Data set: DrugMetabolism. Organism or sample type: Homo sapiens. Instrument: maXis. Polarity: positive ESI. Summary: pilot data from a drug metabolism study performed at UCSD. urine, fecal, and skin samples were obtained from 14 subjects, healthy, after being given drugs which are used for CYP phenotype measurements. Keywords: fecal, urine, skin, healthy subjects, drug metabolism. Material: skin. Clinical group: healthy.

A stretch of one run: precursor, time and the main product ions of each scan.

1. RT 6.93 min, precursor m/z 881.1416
               ProductMz    RelativeIntensity [%]
-------------------------------------------------
                 175.132                      100
                 117.088                       76
                 233.174                       65
                 291.218                       62
                 262.198                       56
                 115.071                       38
                 204.154                       36
                 166.126                       31
                 195.150                       28
                 157.121                       27
                 291.717                       22
                 349.259                       20
                 253.191                       19
                 101.092                       19
                 217.104                       18
                 137.103                       18
                 320.233                       16
                 215.161                       15
                 657.479                       14
                 367.268                       14
                 407.303                       12
                 159.136                       12
                 224.168                       11
                 483.371                       11
                 108.081                       10
                  99.076                       10
                 176.132                       10
                 465.348                       10

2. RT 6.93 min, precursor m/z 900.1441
               ProductMz    RelativeIntensity [%]
-------------------------------------------------
                 900.140                      100
                 853.595                       43
                 186.124                       43
                 621.422                       36
                 447.293                       30
                 897.665                       26
                 795.536                       23
                 679.450                       23
                 157.124                       22
                 504.325                       21
                 175.133                       20
                 157.104                       20
                 445.281                       20
                 891.638                       20
                 505.327                       19
                 897.146                       19
                 737.510                       19
                 118.091                       18
                 738.532                       18
                 357.752                       17
                 253.163                       17
                 265.076                       15
                 841.469                       15
                 302.708                       15
                 377.928                       15
                 167.062                       14
                 561.357                       14
                 838.266                       14

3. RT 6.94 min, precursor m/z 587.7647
               ProductMz    RelativeIntensity [%]
-------------------------------------------------
                 117.088                      100
                 108.082                       85
                 586.053                       60
                 137.104                       44
                 558.012                       35
                 175.133                       32
                 233.175                       27
                 115.073                       23
                 166.130                       22
                  79.060                       19
                 195.149                       19
                 234.176                       19
                  87.039                       17
                 101.094                       15
                 585.586                       15
                  99.081                       14
                 483.358                       13
                 291.229                       13
                 350.261                       12
                 559.019                       12
                 173.115                       12
                 347.240                       11
                 157.123                       11
                  97.064                       10
                 412.354                       10
                 117.061                        9
                 250.153                        9
                 324.294                        9

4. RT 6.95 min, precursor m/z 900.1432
               ProductMz    RelativeIntensity [%]
-------------------------------------------------
                 900.144                      100
                 186.121                       85
                 563.377                       57
                 679.455                       56
                 447.295                       53
                 244.166                       44
                 117.088                       39
                 389.257                       27
                 233.176                       26
                 321.175                       26
                 251.190                       24
                 853.586                       24
                 897.686                       24
                 273.173                       23
                 898.196                       23
                 175.132                       22
                 443.354                       22
                 795.489                       22
                 680.446                       21
                 737.798                       21
                 795.544                       20
                 796.539                       20
                 851.567                       20
                 291.212                       20
                 505.342                       20
                 564.377                       20
                 770.733                       20
                 739.502                       19

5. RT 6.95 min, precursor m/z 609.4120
               ProductMz    RelativeIntensity [%]
-------------------------------------------------
                 609.413                      100
                 286.851                       18
                 606.492                       16
                 262.132                       16
                 191.016                       15
                 213.117                       13
                 453.446                       13
                 232.112                       12
                 108.083                       12
                 547.095                       12
                 607.595                       12
                 324.290                       11
                 542.400                       11
                 607.506                       11
                 279.155                       11
                 290.159                       11
                 606.413                       10
                 137.105                       10
                 328.689                       10
                 472.802                        9
                  98.065                        9
                 323.278                        9
                 607.401                        9
                 295.110                        9
                 325.330                        9
                 365.206                        9
                 395.344                        9
                 411.364                        9

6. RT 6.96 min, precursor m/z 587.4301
               ProductMz    RelativeIntensity [%]
-------------------------------------------------
                 108.082                      100
                 117.085                       77
                 175.133                       72
                 137.103                       70
                 558.014                       60
                  99.078                       58
                  87.040                       34
                 166.124                       31
                 291.218                       28
                 233.169                       26
                 109.083                       24
                 101.093                       23
                 367.267                       20
                 251.184                       16
                 541.407                       16
                 559.024                       15
                 411.357                       14
                 204.144                       14
                 585.058                       14
                 231.161                       13
                 195.142                       13
                 475.988                       13
                 115.072                       12
                  89.050                       11
                 157.111                       11
                 222.161                       11
                 320.255                       11
                 337.103                       11

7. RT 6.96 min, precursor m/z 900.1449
               ProductMz    RelativeIntensity [%]
-------------------------------------------------
                 900.141                      100
                 389.254                       23
                 563.391                       23
                 447.296                       22
                 186.120                       19
                 117.091                       15
                 244.167                       15
                 679.470                       15
                 505.337                       15
                 621.414                       15
                 680.478                       13
                 898.592                       13
                 737.503                       12
                 564.374                       11
                 175.127                       11
                 215.142                       11
                 795.535                       11
                 592.388                       10
                 506.344                       10
                 507.339                       10
                 264.186                        9
                 851.579                        9
                  99.074                        9
                 273.177                        9
                 598.607                        9
                 898.171                        9
                 422.238                        8
                 561.362                        8

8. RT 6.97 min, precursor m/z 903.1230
               ProductMz    RelativeIntensity [%]
-------------------------------------------------
                 903.124                      100
                 900.145                       20
                 901.140                       12
                 900.644                       12
                 901.616                        4
                 215.143                        3
                 117.088                        3
                 621.433                        3
                 389.250                        2
                 186.124                        2
                 505.337                        2
                 273.190                        2
                 319.199                        2
                 505.858                        2
                 851.559                        2
                 900.948                        1
                 157.121                        1
                 175.129                        1
                 795.568                        1
                 737.491                        1
                 143.108                        1
                 678.460                        1
                 448.295                        1
                 899.647                        1
                 235.158                        1
                 731.004                        1
                 332.229                        1
                 499.313                        1

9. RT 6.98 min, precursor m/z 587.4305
               ProductMz    RelativeIntensity [%]
-------------------------------------------------
                 117.088                      100
                 175.132                       82
                 108.082                       47
                 137.105                       39
                 558.010                       33
                 233.173                       27
                  87.040                       25
                 166.131                       21
                 176.133                       17
                 157.121                       17
                 118.092                       16
                 204.153                       16
                 115.072                       13
                  99.076                       11
                  79.059                       11
                 109.088                       11
                 231.158                        9
                 215.162                        8
                 407.301                        8
                 320.250                        8
                 484.375                        8
                 159.133                        8
                 587.431                        8
                 269.253                        7
                 309.216                        7
                 559.023                        7
                 585.547                        7
                 283.283                        7

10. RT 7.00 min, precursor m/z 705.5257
               ProductMz    RelativeIntensity [%]
-------------------------------------------------
                 365.138                      100
                 233.175                       67
                 115.110                       65
                 117.088                       55
                 173.156                       48
                 175.131                       44
                 108.081                       23
                 227.197                       22
                 291.216                       19
                 231.195                       15
                  77.050                       14
                 176.135                       14
                 161.080                       14
                 173.112                       13
                 366.146                       13
                  99.076                       12
                 283.271                       12
                 159.137                       12
                 215.178                       12
                  87.041                       11
                 349.257                       11
                 137.103                       10
                 157.119                       10
                 367.132                       10
                 626.401                       10
                 309.285                        9
                 203.162                        9
                 465.343                        9

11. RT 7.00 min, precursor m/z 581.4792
               ProductMz    RelativeIntensity [%]
-------------------------------------------------
                 581.477                      100
                 411.369                       14
                 281.244                       11
                 579.542                        7
                 579.487                        6
                 309.324                        5
                 578.335                        5
                 495.247                        4
                 563.508                        4
                 539.125                        4
                 115.959                        4
                 264.241                        4
                 327.267                        4
                 354.335                        4
                 375.311                        4
                 461.267                        4
                 521.022                        4
                 107.081                        3
                 125.058                        3
                 263.236                        3
                 299.285                        3
                 579.339                        3
                 295.070                        3
                 295.270                        3
                 297.078                        3
                 337.093                        3
                 227.201                        3
                 228.207                        3

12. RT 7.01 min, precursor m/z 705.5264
               ProductMz    RelativeIntensity [%]
-------------------------------------------------
                 365.137                      100
                 117.086                       72
                 175.132                       60
                 115.111                       55
                  99.077                       33
                 233.174                       28
                 366.140                       25
                 227.207                       24
                 173.145                       23
                 108.082                       20
                 291.223                       20
                 703.556                       19
                  87.040                       16
                 349.265                       14
                 173.114                       14
                 109.098                       13
                 407.304                       12
                 295.113                       11
                 309.163                       11
                 176.127                       10
                 135.102                       10
                 194.122                       10
                 197.155                       10
                 280.171                       10
                 702.526                       10
                 241.989                       10
                 409.273                       10
                 119.091                        9

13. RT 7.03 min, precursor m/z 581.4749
               ProductMz    RelativeIntensity [%]
-------------------------------------------------
                 581.475                      100
                 411.364                       17
                 412.361                        5
                 395.372                        4
                 579.359                        3
                 281.193                        3
                 558.010                        3
                 179.150                        3
                 308.943                        3
                 228.200                        2
                 437.262                        2
                 450.138                        2
                 450.549                        2
                 257.001                        2
                 579.426                        2
                 315.281                        2
                 560.452                        2
                 579.400                        2
                 263.236                        2
                 559.269                        2
                 342.297                        2
                 162.107                        2
                 337.107                        2
                 389.324                        2
                 105.024                        2
                 297.238                        2
                 310.172                        2
                 366.360                        2

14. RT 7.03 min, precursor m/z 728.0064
               ProductMz    RelativeIntensity [%]
-------------------------------------------------
                 728.011                      100
                 685.435                       14
                 309.284                       10
                 725.528                       10
                 725.593                       10
                 724.525                       10
                 664.478                        9
                 726.491                        8
                 333.858                        8
                 608.410                        7
                 214.151                        7
                 115.110                        6
                 173.152                        6
                 179.140                        5
                 725.025                        5
                 233.015                        5
                 215.139                        5
                 552.286                        5
                 552.325                        5
                  83.079                        5
                 272.698                        5
                 314.327                        5
                 665.430                        5
                 166.121                        4
                 233.123                        4
                 262.189                        4
                 381.321                        4
                 666.456                        4

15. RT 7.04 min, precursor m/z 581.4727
               ProductMz    RelativeIntensity [%]
-------------------------------------------------
                 581.474                      100
                 411.359                       26
                 412.375                       13
                 395.361                        6
                 191.184                        5
                 558.020                        4
                 413.379                        3
                 579.551                        3
                 300.059                        3
                  99.111                        3
                 332.994                        3
                 578.624                        3
                 159.113                        3
                 372.745                        3
                 449.270                        3
                 389.052                        3
                 579.476                        3
                 411.416                        3
                 327.044                        3
                 165.122                        3
                 327.304                        3
                 347.265                        3
                 535.376                        3
                 251.258                        2
                 288.198                        2
                 440.360                        2
                 456.025                        2
                 578.489                        2

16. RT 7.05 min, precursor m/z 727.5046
               ProductMz    RelativeIntensity [%]
-------------------------------------------------
                 727.512                      100
                 725.025                       28
                 685.437                       24
                 725.604                       18
                 725.557                       17
                 725.533                       15
                 173.155                       13
                 608.388                       13
                 664.456                       12
                 724.519                        9
                 725.153                        9
                 607.390                        9
                 328.242                        8
                 664.505                        8
                 394.803                        8
                 185.155                        7
                 389.234                        7
                 619.399                        7
                 369.153                        6
                 175.128                        6
                 290.149                        6
                 309.279                        6
                 119.096                        6
                 231.205                        6
                 688.565                        6
                 217.185                        5
                 413.383                        5
                 307.942                        5

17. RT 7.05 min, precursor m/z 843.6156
               ProductMz    RelativeIntensity [%]
-------------------------------------------------
                 843.618                      100
                 839.586                       11
                 840.597                       10
                 101.092                       10
                 283.276                       10
                 607.228                        9
                 166.135                        8
                 822.046                        7
                  89.053                        6
                 841.591                        6
                 117.086                        6
                 256.236                        6
                 725.291                        6
                 290.948                        6
                 309.277                        6
                 181.055                        6
                 404.135                        6
                 685.475                        6
                 265.127                        5
                 383.292                        5
                 139.057                        5
                 159.138                        5
                 229.201                        5
                 427.302                        5
                 429.303                        5
                 444.231                        5
                 661.474                        5
                 218.166                        5

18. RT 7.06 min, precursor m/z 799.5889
               ProductMz    RelativeIntensity [%]
-------------------------------------------------
                 799.587                      100
                 233.170                       16
                 796.551                       13
                 273.185                       10
                 795.629                        8
                 488.708                        7
                 796.627                        7
                 797.685                        6
                 183.101                        6
                 255.234                        6
                 488.333                        6
                 635.435                        6
                 459.071                        6
                 776.507                        6
                 797.609                        6
                 693.479                        5
                 256.220                        5
                 591.486                        5
                  95.045                        5
                 209.230                        5
                 409.788                        5
                 641.441                        5
                 232.110                        5
                 101.092                        5
                 324.236                        5
                 370.232                        5
                 496.834                        5
                 401.297                        4

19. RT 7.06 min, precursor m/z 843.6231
               ProductMz    RelativeIntensity [%]
-------------------------------------------------
                 843.617                      100
                 115.067                       12
                 839.704                       11
                 166.126                       11
                 175.140                        8
                 224.171                        8
                 841.639                        8
                 108.083                        7
                 117.092                        7
                 163.076                        7
                 273.198                        7
                 319.177                        7
                 381.067                        7
                 138.097                        7
                 380.746                        7
                 259.856                        7
                 400.331                        6
                 678.327                        6
                 842.104                        6
                 159.135                        6
                 253.099                        6
                 283.275                        6
                 385.213                        6
                 219.154                        6
                 227.188                        6
                 567.367                        6
                 204.152                        5
                 389.196                        5

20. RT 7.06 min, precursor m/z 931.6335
               ProductMz    RelativeIntensity [%]
-------------------------------------------------
                 931.644                      100
                 929.687                       18
                 680.453                       17
                 927.733                       13
                 117.094                       12
                 577.411                       11
                 282.222                       11
                 929.235                       10
                 927.349                       10
                 369.267                       10
                 186.124                        9
                 911.058                        9
                 929.161                        9
                 283.271                        9
                 564.202                        9
                 679.436                        9
                 411.268                        9
                 902.630                        9
                 214.136                        8
                 227.196                        8
                 492.814                        8
                 495.251                        8
                 585.452                        8
                 677.435                        7
                 927.817                        7
                 462.760                        7
                 854.676                        7
                 349.246                        7

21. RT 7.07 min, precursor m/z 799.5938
               ProductMz    RelativeIntensity [%]
-------------------------------------------------
                 799.591                      100
                 797.624                       14
                 795.617                       11
                 175.135                        9
                 616.563                        8
                 642.461                        8
                 108.085                        7
                 641.430                        7
                 797.361                        7
                 796.581                        7
                 375.233                        6
                 123.085                        6
                 292.735                        6
                 447.316                        6
                 135.127                        6
                 380.257                        6
                 796.657                        6
                 101.096                        6
                 437.771                        6
                 750.943                        6
                 320.729                        5
                 438.288                        5
                 795.485                        5
                 795.573                        5
                 146.113                        5
                 166.131                        5
                 397.293                        5
                 599.438                        5

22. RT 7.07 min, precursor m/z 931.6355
               ProductMz    RelativeIntensity [%]
-------------------------------------------------
                 931.643                      100
                 929.686                       32
                 928.661                       21
                 929.166                       17
                 175.127                       16
                 264.181                       14
                 408.307                       13
                 928.174                       11
                 499.680                       10
                 144.077                       10
                 206.139                       10
                 808.972                       10
                 338.222                        9
                 333.764                        9
                 657.017                        9
                 677.453                        9
                 509.277                        8
                 700.458                        8
                 795.535                        8
                 269.115                        8
                 413.051                        8
                 417.253                        8
                 480.240                        8
                 770.715                        8
                 810.026                        8
                 244.168                        7
                 563.378                        7
                 829.469                        7

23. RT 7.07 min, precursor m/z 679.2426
               ProductMz    RelativeIntensity [%]
-------------------------------------------------
                 365.133                      100
                 337.106                       42
                 366.143                       33
                 677.527                        6
                 117.088                        6
                 293.337                        6
                 336.980                        6
                 338.120                        5
                 336.753                        5
                 595.984                        5
                 207.131                        5
                 677.590                        5
                 241.213                        4
                 253.219                        4
                 337.055                        4
                 217.025                        4
                 224.229                        4

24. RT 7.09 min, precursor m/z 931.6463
               ProductMz    RelativeIntensity [%]
-------------------------------------------------
                 931.640                      100
                 929.665                       25
                 929.165                       10
                 795.551                       10
                 621.421                        9
                 796.530                        9
                 738.515                        8
                 176.144                        7
                 912.631                        6
                 629.481                        6
                 639.399                        5
                 563.373                        5
                 854.617                        5
                 928.710                        5
                 319.173                        5
                 334.727                        5
                 285.116                        5
                 744.501                        5
                 926.297                        5
                  87.040                        5
                 928.440                        5
                 137.104                        4
                 260.096                        4
                 349.269                        4
                 521.356                        4
                 604.520                        4
                 851.582                        4
                 193.000                        4

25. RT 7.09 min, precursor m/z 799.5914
               ProductMz    RelativeIntensity [%]
-------------------------------------------------
                 799.590                      100
                 525.356                       11
                 657.461                        9
                 159.120                        9
                 796.559                        9
                 161.118                        9
                 177.119                        9
                 310.287                        8
                 583.891                        8
                 796.644                        8
                 669.443                        7
                 361.211                        7
                 797.611                        7
                 583.384                        6
                 411.396                        6
                 437.290                        6
                 204.154                        6
                 216.112                        6
                 481.201                        6
                 312.888                        6
                 101.093                        5
                 115.064                        5
                 589.875                        5
                 232.166                        5
                 438.286                        5
                 505.317                        5
                 572.911                        5
                 157.097                        5

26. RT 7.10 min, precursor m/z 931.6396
               ProductMz    RelativeIntensity [%]
-------------------------------------------------
                 931.642                      100
                 929.162                       15
                 186.125                       10
                 929.669                       10
                 563.381                        5
                 929.723                        5
                 911.617                        5
                 175.135                        4
                 929.999                        4
                 233.176                        4
                 293.204                        3
                 928.648                        3
                 302.213                        3
                 273.221                        3
                 316.211                        3
                 737.522                        3
                 928.186                        3
                 886.835                        3
                 265.190                        3
                 331.220                        3
                 491.255                        3
                 607.351                        3
                 721.020                        3
                 711.408                        2
                 406.312                        2
                 451.144                        2
                 881.202                        2
                 333.149                        2

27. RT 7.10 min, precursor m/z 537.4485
               ProductMz    RelativeIntensity [%]
-------------------------------------------------
                 537.452                      100
                 282.278                       36
                 283.282                       16
                 489.810                       12
                 281.297                       11
                 381.805                       11
                 124.118                        8
                 284.026                        8
                 389.990                        8
                 363.178                        8
                 382.800                        8
                 471.804                        7
                 490.811                        7
                 203.085                        7
                 475.281                        7
                 299.308                        7
                 300.303                        6
                 411.961                        6
                 535.480                        6
                 124.080                        5
                 151.109                        5
                 227.188                        5
                 303.045                        5
                 325.205                        5
                 497.287                        5
                 517.535                        5
                  74.933                        5
                 349.263                        5

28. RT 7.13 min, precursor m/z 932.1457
               ProductMz    RelativeIntensity [%]
-------------------------------------------------
                 932.144                      100
                 930.640                       24
                 930.169                       17
                 929.160                       17
                 929.670                        6
                  99.078                        5
                 215.144                        4
                 737.495                        3
                 463.856                        3
                 679.463                        3
                 273.178                        2
                 331.227                        2
                 929.457                        2
                 253.219                        2
                 929.786                        2
                 930.285                        2
                 233.157                        2
                 418.293                        2
                 371.269                        2
                 398.781                        2
                 621.417                        2
                 641.453                        2
                 789.909                        2
                 796.534                        2
                 920.657                        2
                 923.321                        2
                 157.100                        2
                 217.097                        2

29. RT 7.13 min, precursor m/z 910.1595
               ProductMz    RelativeIntensity [%]
-------------------------------------------------
                 175.132                      100
                 233.173                       81
                 117.088                       59
                 291.214                       57
                 262.193                       45
                 115.073                       35
                 137.103                       35
                 204.154                       33
                 715.511                       26
                 166.127                       24
                 108.081                       21
                 101.093                       20
                 602.477                       19
                 160.137                       18
                 433.309                       18
                 255.228                       17
                 320.246                       17
                 159.141                       17
                 195.145                       17
                 289.213                       17
                 291.724                       17
                 407.800                       16
                 321.245                       16
                 253.193                       16
                 251.185                       15
                 349.255                       14
                 231.165                       14
                 349.281                       13

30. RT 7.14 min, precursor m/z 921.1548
               ProductMz    RelativeIntensity [%]
-------------------------------------------------
                 244.165                      100
                 273.185                       87
                 175.131                       65
                 331.227                       50
                 117.090                       45
                 302.208                       40
                 215.147                       39
                 679.468                       37
                 233.177                       36
                 447.301                       35
                 389.253                       31
                 917.118                       30
                 101.093                       28
                 186.125                       28
                 737.504                       26
                 795.534                       26
                 505.347                       23
                 476.333                       20
                 115.073                       19
                 917.692                       19
                 853.589                       19
                 621.427                       19
                 917.627                       19
                 680.467                       18
                 563.393                       16
                 911.616                       15
                 916.624                       15
                 159.137                       14

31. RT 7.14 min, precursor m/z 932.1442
               ProductMz    RelativeIntensity [%]
-------------------------------------------------
                 932.141                      100
                 930.177                       10
                 929.161                        9
                 929.663                        8
                 186.123                        4
                 737.508                        3
                 621.409                        3
                 273.190                        3
                 447.288                        2
                 389.251                        2
                 177.115                        2
                 853.595                        2
                 245.166                        2
                 795.540                        2
                 217.933                        2
                 243.159                        2
                 680.477                        2
                 563.356                        2
                 244.162                        2
                 505.334                        1
                 679.465                        1
                 909.598                        1
                 101.095                        1
                 319.745                        1
                 206.140                        1
                 912.749                        1
                 234.178                        1
                 492.888                        1

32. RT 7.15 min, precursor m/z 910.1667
               ProductMz    RelativeIntensity [%]
-------------------------------------------------
                 175.131                      100
                 233.174                       69
                 262.197                       45
                 137.102                       43
                 117.088                       35
                 166.125                       34
                 291.217                       31
                 157.121                       30
                 159.136                       27
                 349.261                       27
                 204.155                       25
                 350.267                       23
                 101.091                       22
                 367.274                       22
                  99.078                       22
                 173.115                       21
                 224.171                       19
                 407.302                       19
                 108.082                       19
                 195.152                       18
                 465.339                       14
                 425.303                       14
                 197.011                       13
                 231.159                       12
                 466.357                       11
                 115.073                       11
                 118.094                       11
                 349.766                       11

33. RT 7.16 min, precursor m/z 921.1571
               ProductMz    RelativeIntensity [%]
-------------------------------------------------
                 244.165                      100
                 273.187                       82
                 186.124                       77
                 331.229                       73
                 175.130                       73
                 302.206                       71
                 621.422                       70
                 447.296                       61
                 389.252                       61
                 159.134                       55
                 679.463                       52
                 101.093                       51
                 215.146                       51
                 563.382                       49
                 206.139                       47
                 233.173                       47
                 853.586                       44
                 505.340                       44
                 737.494                       42
                 795.536                       42
                 911.626                       41
                 677.447                       41
                 157.120                       40
                 115.071                       37
                 360.252                       36
                 117.090                       31
                 332.240                       29
                  81.025                       28

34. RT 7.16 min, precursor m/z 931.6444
               ProductMz    RelativeIntensity [%]
-------------------------------------------------
                 931.640                      100
                 929.666                       15
                 929.150                        6
                 853.582                        3
                 621.417                        3
                 186.121                        3
                 737.503                        3
                 215.158                        3
                 389.252                        2
                 157.102                        2
                 564.368                        2
                 506.342                        2
                 233.175                        2
                 911.610                        2
                 924.305                        2
                 175.131                        2
                 505.338                        2
                 929.082                        2
                 264.182                        2
                 447.306                        2
                 117.087                        1
                 382.274                        1
                 679.462                        1
                 795.551                        1
                 340.753                        1
                 563.407                        1
                 928.623                        1
                 281.255                        1

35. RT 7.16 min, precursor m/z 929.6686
               ProductMz    RelativeIntensity [%]
-------------------------------------------------
                 929.665                      100
                 737.502                       79
                 795.531                       47
                 233.173                       44
                 679.464                       40
                  87.038                       34
                 853.606                       31
                 389.247                       31
                 621.409                       31
                 867.519                       30
                 911.625                       30
                 926.697                       29
                 273.193                       28
                 927.730                       28
                 507.336                       25
                 505.325                       24
                 373.106                       23
                 388.268                       23
                 473.881                       23
                 926.624                       22
                 875.594                       21
                 215.141                       21
                 269.129                       21
                 198.094                       20
                 302.215                       20
                 101.060                       19
                 235.160                       19
                 888.001                       19

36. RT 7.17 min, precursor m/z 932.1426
               ProductMz    RelativeIntensity [%]
-------------------------------------------------
                 932.145                      100
                 929.164                       16
                 929.670                       11
                 930.163                        8
                 273.194                        2
                 117.089                        2
                 215.144                        2
                 389.253                        2
                 177.116                        2
                 795.548                        2
                 360.245                        2
                 101.093                        2
                 186.127                        2
                 157.118                        2
                 911.643                        2
                 447.291                        1
                 737.487                        1
                 679.460                        1
                 621.422                        1
                 133.084                        1
                 680.450                        1
                 445.265                        1
                 927.697                        1
                 233.174                        1
                  87.041                        1
                  99.074                        1
                 331.230                        1
                 390.257                        1

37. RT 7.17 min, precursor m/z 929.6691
               ProductMz    RelativeIntensity [%]
-------------------------------------------------
                 929.662                      100
                 679.456                       32
                 853.594                       21
                 564.372                       20
                 795.535                       20
                  99.078                       20
                 563.377                       19
                 117.087                       16
                 505.350                       16
                 281.250                       14
                 157.120                       14
                 311.207                       13
                 738.512                       13
                 503.314                       12
                 302.209                       12
                 912.632                       11
                 389.244                       11
                 680.491                       11
                 235.167                       11
                 921.651                       11
                 186.124                       10
                 908.611                       10
                 927.188                       10
                 418.314                       10
                 601.201                       10
                 230.065                       10
                 273.190                        9
                 525.333                        9

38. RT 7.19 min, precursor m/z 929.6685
               ProductMz    RelativeIntensity [%]
-------------------------------------------------
                 929.668                      100
                 117.088                       36
                 389.254                       33
                 679.462                       32
                 215.145                       31
                 331.223                       30
                 447.296                       28
                 737.494                       27
                 186.125                       23
                 233.170                       23
                 911.629                       23
                  99.077                       18
                 795.526                       18
                 244.161                       15
                 505.340                       15
                 206.138                       14
                 563.387                       13
                 619.396                       13
                 157.100                       13
                 921.154                       13
                 435.249                       12
                 101.092                       12
                 487.321                       12
                 175.133                       12
                 853.574                       12
                 738.509                       11
                 852.348                       11
                 293.237                       11

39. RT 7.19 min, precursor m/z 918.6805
               ProductMz    RelativeIntensity [%]
-------------------------------------------------
                 273.186                      100
                 244.166                       78
                 175.133                       65
                 621.419                       56
                 157.119                       50
                 117.088                       49
                 447.297                       48
                 505.342                       47
                 157.104                       46
                 563.380                       46
                 233.175                       46
                 186.122                       44
                 737.512                       44
                 679.458                       41
                 795.538                       40
                 331.229                       37
                 302.207                       34
                 853.592                       31
                 101.091                       29
                 738.511                       29
                 389.251                       27
                 622.426                       27
                 680.464                       27
                 796.541                       26
                 911.624                       23
                 264.177                       22
                 322.722                       21
                 235.161                       21

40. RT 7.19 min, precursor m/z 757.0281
               ProductMz    RelativeIntensity [%]
-------------------------------------------------
                 757.030                      100
                 175.142                       26
                 429.281                       18
                 409.264                       16
                 496.828                       15
                 117.086                       14
                 438.275                       14
                 571.229                       14
                 227.195                       12
                 561.965                       12
                 736.606                       12
                 267.174                       12
                 351.733                       12
                 574.875                       11
                 661.452                       11
                 754.572                       11
                 737.615                       11
                 343.726                       11
                 467.800                       11
                 389.263                       10
                 427.266                       10
                 431.790                       10
                 505.335                       10
                 380.252                       10
                 390.260                       10
                 464.202                       10
                 755.519                       10
                 755.415                        9

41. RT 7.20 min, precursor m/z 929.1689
               ProductMz    RelativeIntensity [%]
-------------------------------------------------
                 929.165                      100
                 186.125                       54
                 447.293                       54
                 621.423                       54
                 302.208                       52
                 679.466                       36
                 215.144                       35
                 273.186                       32
                 157.116                       30
                 389.251                       30
                 795.531                       29
                 622.419                       27
                 313.190                       21
                 927.182                       21
                 680.463                       20
                 797.537                       20
                 175.133                       20
                 206.140                       19
                 255.162                       19
                 563.373                       19
                 505.338                       18
                 322.227                       18
                 117.089                       17
                 487.338                       17
                 735.478                       17
                  99.075                       16
                 924.772                       16
                 522.388                       15

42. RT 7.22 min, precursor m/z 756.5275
               ProductMz    RelativeIntensity [%]
-------------------------------------------------
                 756.522                      100
                 117.087                       27
                 754.541                       20
                 293.193                       15
                 333.198                       14
                 728.546                       12
                 302.216                       12
                 380.762                       12
                 351.227                       11
                 754.100                       11
                 438.302                       10
                 670.478                       10
                 262.249                       10
                 402.946                       10
                 583.989                       10
                 525.836                        9
                 139.114                        9
                 415.294                        9
                 313.192                        9
                 345.231                        9
                  99.078                        8
                 116.926                        8
                 485.409                        8
                 723.442                        8
                 728.321                        8
                 495.315                        8
                 539.854                        8
                 141.090                        7

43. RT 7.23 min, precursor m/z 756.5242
               ProductMz    RelativeIntensity [%]
-------------------------------------------------
                 756.527                      100
                 248.163                       12
                 101.094                       12
                 754.559                       12
                 273.189                       10
                 330.235                       10
                 217.180                       10
                 159.134                        9
                 753.593                        9
                 319.768                        7
                 725.813                        7
                 754.888                        7
                 247.831                        7
                 186.126                        7
                 117.116                        7
                 159.112                        6
                 445.223                        6
                 460.232                        6
                 749.668                        6
                 728.935                        6
                  75.040                        5
                  81.063                        5
                 269.294                        5
                 553.880                        5
                 732.515                        5
                 193.084                        5
                 241.022                        5
                 253.190                        5

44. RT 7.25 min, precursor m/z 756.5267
               ProductMz    RelativeIntensity [%]
-------------------------------------------------
                 756.527                      100
                 754.049                       16
                 243.175                        9
                 166.129                        8
                 505.333                        8
                 754.542                        8
                 117.087                        8
                 672.044                        8
                 677.472                        8
                 671.336                        8
                 753.627                        7
                 754.610                        7
                 228.817                        7
                 267.183                        7
                 371.238                        7
                 191.139                        7
                 389.252                        7
                 225.153                        7
                 290.160                        7
                 446.790                        7
                 306.200                        7
                 500.291                        7
                 267.844                        6
                 547.488                        6
                 253.209                        6
                 754.011                        6
                 153.094                        6
                 359.166                        6

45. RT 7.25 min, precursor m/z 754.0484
               ProductMz    RelativeIntensity [%]
-------------------------------------------------
                 117.086                      100
                 751.593                       69
                 231.195                       61
                 751.633                       59
                 243.177                       50
                 196.140                       48
                 331.254                       47
                 233.208                       45
                 436.259                       45
                 302.722                       44
                 161.133                       40
                 173.169                       38
                 438.786                       38
                 751.521                       38
                 175.129                       36
                 612.930                       36
                 681.246                       36
                 752.511                       36
                 223.139                       35
                 207.133                       34
                 364.244                       34
                 301.706                       33
                 350.718                       33
                 370.226                       32
                 187.134                       31
                 225.110                       31
                 679.438                       31
                 255.161                       30

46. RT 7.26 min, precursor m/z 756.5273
               ProductMz    RelativeIntensity [%]
-------------------------------------------------
                 756.535                      100
                 754.054                       14
                 175.130                       11
                 505.317                        9
                 101.094                        9
                 326.175                        8
                 737.478                        8
                 301.225                        8
                 304.888                        7
                 177.116                        6
                 349.265                        6
                 355.246                        6
                 115.109                        6
                 302.205                        6
                 351.221                        6
                 467.353                        6
                 159.132                        6
                 348.895                        6
                 539.324                        6
                 298.879                        5
                 380.752                        5
                 583.380                        5
                 166.112                        5
                 648.501                        5
                 141.160                        5
                 222.234                        5
                 407.083                        5
                 496.826                        5

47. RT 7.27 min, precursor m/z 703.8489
               ProductMz    RelativeIntensity [%]
-------------------------------------------------
                 365.137                      100
                 175.130                       44
                 117.089                       39
                 366.140                       21
                 101.091                       20
                 233.170                       20
                 337.117                       13
                 701.423                       12
                 169.089                       11
                 124.080                       10
                 291.214                       10
                 157.119                        9
                 352.140                        9
                 425.280                        9
                 684.650                        9
                 701.526                        9
                 345.281                        9
                 108.084                        9
                 137.104                        9
                 331.226                        9
                 303.191                        9
                 204.149                        8
                 445.802                        8
                 159.104                        8
                 281.237                        8
                 517.382                        8
                 641.586                        8
                 160.964                        8

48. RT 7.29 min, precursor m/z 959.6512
               ProductMz    RelativeIntensity [%]
-------------------------------------------------
                 959.645                      100
                 722.350                       22
                 788.257                       21
                 958.005                       20
                 206.132                       18
                 197.139                       17
                 299.067                       16
                 957.595                       16
                 117.082                       16
                 141.090                       16
                 355.071                       16
                 882.125                       16
                 948.085                       15
                  87.040                       14
                 219.011                       14
                 911.630                       14
                 159.136                       13
                 912.248                       13
                 649.055                       12
                 868.957                       12
                 936.108                       12
                 950.168                       12
                 957.174                       12
                 569.096                       11
                 783.490                       11
                 182.053                       10
                 464.282                       10
                 659.483                       10

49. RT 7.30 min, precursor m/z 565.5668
               ProductMz    RelativeIntensity [%]
-------------------------------------------------
                 565.571                      100
                 282.284                       53
                 310.309                       34
                 299.306                       31
                 309.336                       27
                 327.343                       25
                 563.259                       13
                 563.520                       13
                 281.324                       12
                 328.340                       12
                 300.304                       12
                 352.132                        9
                 113.126                        9
                 133.054                        9
                 283.286                        9
                 522.463                        9
                 237.121                        8
                 251.172                        8
                 312.317                        8
                 260.994                        8
                 237.064                        7
                 303.111                        7
                 208.114                        7
                 237.104                        7
                 507.378                        7
                 227.052                        6
                 521.285                        6
                 142.052                        6

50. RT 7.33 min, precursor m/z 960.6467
               ProductMz    RelativeIntensity [%]
-------------------------------------------------
                 960.660                      100
                 958.692                       17
                 958.196                       11
                 215.141                        9
                 447.297                        8
                 200.120                        8
                 958.908                        7
                 291.153                        7
                 621.415                        7
                 269.190                        6
                 599.336                        6
                 483.224                        6
                 677.512                        6
                 273.178                        5
                 688.339                        5
                 794.174                        5
                 952.669                        5
                 956.579                        5
                 239.097                        5
                 489.256                        5
                 643.087                        5
                 720.499                        5
                 295.077                        5
                 805.555                        5
                 933.212                        5
                 418.791                        5
                 431.097                        5
                 448.392                        5

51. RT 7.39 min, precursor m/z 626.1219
               ProductMz    RelativeIntensity [%]
-------------------------------------------------
                 623.030                      100
                 624.031                       26
                 622.030                       14
                 108.083                        8
                 541.007                        8
                 175.131                        6
                 117.087                        6
                 247.933                        5
                 233.173                        5
